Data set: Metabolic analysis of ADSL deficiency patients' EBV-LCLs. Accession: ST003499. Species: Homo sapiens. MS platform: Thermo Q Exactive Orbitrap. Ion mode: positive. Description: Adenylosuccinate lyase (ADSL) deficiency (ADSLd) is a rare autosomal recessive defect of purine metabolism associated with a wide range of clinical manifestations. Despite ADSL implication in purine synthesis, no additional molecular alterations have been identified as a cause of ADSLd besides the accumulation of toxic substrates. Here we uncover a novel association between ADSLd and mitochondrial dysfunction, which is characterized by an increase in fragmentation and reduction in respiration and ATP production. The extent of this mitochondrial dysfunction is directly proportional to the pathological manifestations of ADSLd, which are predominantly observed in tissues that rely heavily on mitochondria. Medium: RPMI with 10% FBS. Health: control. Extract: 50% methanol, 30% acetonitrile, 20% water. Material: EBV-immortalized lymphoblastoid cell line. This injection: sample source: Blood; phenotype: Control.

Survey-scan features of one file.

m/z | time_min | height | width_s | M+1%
488.358 | 1.40 | 3.6e5 | 11 | -
87.622 | 1.40 | 3.5e5 | 20 | -
694.924 | 1.40 | 3.5e5 | 5 | -
729.590 | 1.40 | 3.3e5 | 14 | -
308.280 | 1.40 | 3.1e5 | 7 | -
400.306 | 1.40 | 2.8e5 | 10 | -
425.366 | 1.40 | 2.6e5 | 5 | -
84.730 | 1.40 | 2.5e5 | 15 | -
78.173 | 1.40 | 2.3e5 | 14 | -
570.420 | 1.40 | 2.3e5 | 9 | -
419.240 | 1.42 | 5.0e5 | 19 | -
432.238 | 1.42 | 3.7e5 | 11 | -
421.317 | 1.42 | 3.3e5 | 10 | -
358.222 | 1.42 | 2.5e5 | 13 | -
277.180 | 1.42 | 2.4e5 | 7 | -
404.207 | 1.44 | 1.2e6 | 10 | 26
341.196 | 1.44 | 1.1e6 | 11 | -
584.356 | 1.44 | 8.0e5 | 13 | -
318.191 | 1.44 | 7.2e5 | 13 | -
562.344 | 1.44 | 6.7e5 | 10 | 48
277.128 | 1.44 | 6.2e5 | 7 | -
243.183 | 1.44 | 5.8e5 | 13 | -
689.558 | 1.44 | 5.6e5 | 18 | -
628.383 | 1.44 | 5.1e5 | 10 | -
272.186 | 1.44 | 4.9e5 | 9 | -
311.185 | 1.44 | 4.8e5 | 9 | -
255.159 | 1.44 | 4.2e5 | 10 | -
407.301 | 1.44 | 4.1e5 | 10 | -
650.397 | 1.44 | 3.5e5 | 14 | -
717.591 | 1.44 | 3.4e5 | 14 | -
306.191 | 1.44 | 3.2e5 | 10 | -
352.306 | 1.44 | 2.9e5 | 10 | -
444.332 | 1.44 | 2.6e5 | 10 | -
257.150 | 1.44 | 2.3e5 | 10 | -
814.684 | 1.46 | 8.4e5 | 26 | -
482.324 | 1.46 | 6.1e5 | 11 | -
652.411 | 1.46 | 5.0e5 | 11 | -
508.376 | 1.46 | 4.4e5 | 14 | -
267.123 | 1.46 | 4.4e5 | 18 | -
253.180 | 1.46 | 4.4e5 | 20 | -
